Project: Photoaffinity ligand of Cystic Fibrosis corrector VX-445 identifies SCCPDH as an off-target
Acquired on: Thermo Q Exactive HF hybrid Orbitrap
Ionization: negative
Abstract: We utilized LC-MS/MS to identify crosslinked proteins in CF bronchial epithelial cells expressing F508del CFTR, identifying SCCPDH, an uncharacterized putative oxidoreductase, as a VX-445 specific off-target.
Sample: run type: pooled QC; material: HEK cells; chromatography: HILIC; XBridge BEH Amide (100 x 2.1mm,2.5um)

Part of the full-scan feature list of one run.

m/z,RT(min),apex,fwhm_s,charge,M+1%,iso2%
276.992,7.03,2.9e4,80,-,-,-
305.023,7.03,2.9e4,10,-,-,-
526.176,7.03,2.6e4,4,-,-,-
115.003,7.04,6.9e4,7,-,-,-
241.010,7.04,4.8e4,13,-,-,-
217.013,7.04,4.0e4,7,-,-,-
147.029,7.04,3.1e4,6,-,-,-
363.028,7.04,2.9e4,7,-,-,-
123.901,7.04,2.8e4,12,-,-,-
186.933,7.04,2.8e4,6,-,-,-
136.862,7.05,1.2e5,7,-,-,-
92.996,7.05,9.6e4,12,-,-,-
242.055,7.05,6.2e4,4,-,-,-
285.001,7.05,5.1e4,7,-,-,-
317.007,7.05,4.8e4,9,-,-,-
299.016,7.05,3.9e4,8,-,-,-
249.019,7.05,2.8e4,6,-,-,-
187.941,7.06,1.8e5,7,-,-,-
264.037,7.06,9.4e4,5,-,-,-
185.006,7.06,5.3e4,5,-,-,-
485.117,7.06,4.4e4,4,-,-,-
349.013,7.06,4.2e4,9,-,-,-
229.937,7.06,3.8e4,6,-,-,-
611.224,7.06,3.2e4,3,-,-,-
331.022,7.06,2.7e4,8,-,-,-
202.997,7.06,9.2e4,7,-,-,-
191.019,7.06,8.6e4,6,-,-,-
138.984,7.06,6.7e4,7,-,-,-
220.988,7.06,5.9e4,6,-,-,-
188.981,7.06,5.6e4,7,-,-,-
267.010,7.06,5.0e4,8,-,-,-
252.994,7.06,4.5e4,6,-,-,-
305.079,7.06,4.0e4,5,-,-,-
431.015,7.06,3.3e4,11,-,-,-
597.110,7.06,3.2e4,3,-,-,-
378.019,7.06,3.0e4,4,-,-,-
413.025,7.06,2.9e4,10,-,-,-
463.022,7.06,2.9e4,12,-,-,-
449.006,7.06,2.9e4,12,-,-,-
381.019,7.06,2.9e4,11,-,-,-
481.012,7.06,2.8e4,9,-,-,-
303.083,7.06,2.8e4,8,-,-,-
233.970,7.06,2.6e4,8,-,-,-
287.052,7.07,1.8e5,6,1,12,-
360.072,7.07,7.6e4,5,-,-,-
232.931,7.07,7.3e4,6,1,22,-
235.004,7.07,6.6e4,6,-,-,-
302.052,7.07,5.0e4,6,-,-,-
472.064,7.07,4.6e4,3,-,-,-
497.173,7.07,4.3e4,4,-,-,-
390.870,7.07,3.6e4,9,1,30,-
367.003,7.07,3.5e4,11,-,-,-
475.190,7.07,3.1e4,3,-,-,-
376.029,7.07,3.0e4,3,-,-,-
371.066,7.08,8.1e4,5,1,13,-
320.062,7.09,1.9e5,6,-,-,-
190.951,7.09,6.0e4,4,-,-,-
334.970,7.09,4.9e4,4,-,-,-
399.009,7.09,3.6e4,14,-,-,-
483.060,7.09,3.3e4,3,-,-,-
244.960,7.09,1.7e5,6,-,-,-
251.913,7.09,7.2e4,5,-,-,-
106.041,7.10,9.4e4,2,-,-,-
356.952,7.10,8.6e4,5,-,-,-
468.946,7.10,4.2e4,4,-,-,-
490.927,7.10,3.3e4,4,-,-,-
500.883,7.10,3.0e4,3,-,-,-
378.934,7.11,6.0e4,5,-,-,-
312.947,7.11,4.0e4,6,-,-,-
208.962,7.12,3.7e4,7,-,-,-
346.993,7.12,3.6e4,8,-,-,-
342.937,7.12,3.0e4,6,-,-,-
217.119,7.13,3.6e4,6,-,-,-
230.944,7.13,3.5e4,11,-,-,-
210.910,7.14,3.2e4,7,-,-,-
178.972,7.15,8.6e4,10,-,-,-
485.202,7.15,2.6e4,5,-,-,-
373.209,7.18,1.4e5,6,1,21,-
434.214,7.18,3.8e4,6,1,24,-
127.051,7.24,7.6e4,6,-,-,-
374.094,7.27,7.5e4,5,1,14,-
146.965,7.27,7.1e4,12,-,-,-
192.033,7.27,6.3e4,6,-,-,-
347.075,7.27,5.0e4,6,-,-,-
171.077,7.27,3.0e4,6,-,-,-
430.157,7.28,1.3e5,4,1,23,-
252.025,7.28,9.8e4,8,-,-,-
437.023,7.28,3.5e4,16,-,-,-
203.028,7.30,2.3e5,8,1,5,-
231.098,7.30,1.7e5,5,1,14,-
389.006,7.30,3.8e4,12,-,-,-
393.066,7.30,3.0e4,8,-,-,-
188.997,7.30,2.9e4,48,-,-,-
162.982,7.30,2.8e4,14,-,-,-
118.046,7.30,7.6e4,7,-,-,-
215.103,7.30,6.1e4,5,-,-,-
144.991,7.30,4.5e4,14,-,-,-
176.997,7.30,4.4e4,15,-,-,-
209.004,7.30,3.7e4,16,-,-,-
403.021,7.30,3.5e4,11,-,-,-
415.021,7.30,2.9e4,15,-,-,-
307.002,7.30,2.8e4,21,-,-,-
96.970,7.31,1.8e5,32,-,-,-
115.003,7.31,1.0e5,13,-,-,-
202.997,7.31,1.0e5,14,-,-,-
134.017,7.31,6.6e4,12,-,-,-
159.077,7.31,4.6e4,5,-,-,-
256.985,7.31,4.3e4,8,-,-,-
468.119,7.31,3.6e4,8,-,-,-
152.996,7.31,3.5e4,17,-,-,-
245.920,7.31,3.2e4,11,-,-,-
128.996,7.31,3.0e4,15,-,-,-
336.994,7.31,2.9e4,14,-,-,-
327.005,7.31,9.5e4,9,-,-,-
237.109,7.31,8.5e4,5,-,-,-
176.009,7.31,8.1e4,10,-,-,-
216.027,7.31,5.7e4,9,-,-,-
119.047,7.31,4.9e4,6,-,-,-
304.985,7.31,4.9e4,8,-,-,-
332.032,7.31,4.2e4,5,-,-,-
329.003,7.31,3.9e4,10,-,-,-
423.008,7.31,3.8e4,15,-,-,-
215.949,7.31,3.7e4,7,-,-,-
468.199,7.31,3.4e4,4,-,-,-
305.023,7.31,2.9e4,14,-,-,-
217.013,7.31,2.8e4,14,-,-,-
410.087,7.32,1.3e5,6,1,16,22
378.037,7.32,1.1e5,6,1,24,-
327.079,7.32,1.0e5,9,-,-,-
337.034,7.32,8.3e4,8,-,-,-
245.095,7.32,7.3e4,6,-,-,-
230.043,7.32,6.6e4,7,-,-,-
478.074,7.32,5.1e4,8,-,-,-
551.127,7.32,3.3e4,6,-,-,-
401.006,7.32,3.2e4,17,-,-,-
275.065,7.32,2.8e4,7,-,-,-
958.519,7.32,2.6e4,6,-,-,-
207.947,7.33,6.1e4,11,-,-,-
185.006,7.33,4.7e4,14,-,-,-
226.994,7.33,3.8e4,17,-,-,-
319.002,7.33,3.6e4,16,-,-,-
252.994,7.33,3.2e4,15,-,-,-
72.993,7.33,3.1e4,12,-,-,-
173.093,7.34,2.2e5,5,1,8,-
304.079,7.34,8.7e4,5,1,24,-
238.010,7.34,8.5e4,10,-,-,-
400.131,7.34,7.5e4,8,-,-,-
291.029,7.34,6.9e4,8,-,-,-
72.009,7.34,6.2e4,6,-,-,-
291.007,7.34,5.8e4,16,-,-,-
341.004,7.34,5.0e4,18,-,-,-
355.020,7.34,4.9e4,14,-,-,-
243.923,7.34,4.4e4,11,-,-,-
351.008,7.34,4.4e4,15,-,-,-
117.734,7.34,4.3e4,4,-,-,-
267.010,7.34,4.1e4,14,-,-,-
273.017,7.34,4.0e4,14,-,-,-
118.368,7.34,4.0e4,4,-,-,-
334.998,7.34,3.6e4,16,-,-,-
487.021,7.34,3.1e4,14,-,-,-
286.996,7.34,3.0e4,16,-,-,-
267.146,7.34,2.6e4,4,-,-,-
384.994,7.34,2.6e4,8,-,-,-
187.941,7.35,1.4e5,15,-,-,-
232.931,7.35,6.3e4,15,-,-,-
177.033,7.35,6.0e4,7,-,-,-
290.021,7.35,5.7e4,6,-,-,-
203.103,7.35,4.8e4,7,-,-,-
285.001,7.35,4.8e4,16,-,-,-
390.870,7.35,4.5e4,15,-,-,-
317.007,7.35,4.4e4,16,-,-,-
433.012,7.35,3.7e4,15,-,-,-
383.015,7.35,3.4e4,15,-,-,-
146.987,7.35,3.3e4,16,-,-,-
180.989,7.35,2.8e4,9,-,-,-
269.006,7.35,2.7e4,13,-,-,-
465.018,7.35,2.6e4,16,-,-,-
903.466,7.36,1.2e5,6,2,67,-
116.071,7.36,2.6e4,7,-,-,-
142.050,7.37,3.8e4,6,-,-,-
194.988,7.37,3.1e4,16,-,-,-
301.102,7.37,2.8e4,5,-,-,-
904.469,7.38,4.6e4,7,-,-,-
149.045,7.38,3.0e4,10,-,-,-
387.026,7.38,2.9e4,15,-,-,-
302.073,7.39,1.2e5,6,-,-,-
239.077,7.39,6.9e4,6,-,-,-
147.029,7.39,2.7e4,13,-,-,-
186.038,7.41,1.8e5,13,1,9,-
405.018,7.41,4.1e4,16,-,-,-
243.099,7.41,1.8e5,5,1,10,-
217.975,7.41,5.0e4,13,-,-,-
216.087,7.41,4.1e4,8,-,-,-
299.016,7.41,3.5e4,14,-,-,-
229.937,7.41,3.2e4,14,-,-,-
254.026,7.41,2.7e4,7,-,-,-
260.958,7.42,7.6e4,5,-,-,-
116.928,7.42,4.5e4,19,-,-,-
130.992,7.42,3.9e4,18,-,-,-
127.000,7.42,2.9e4,13,-,-,-
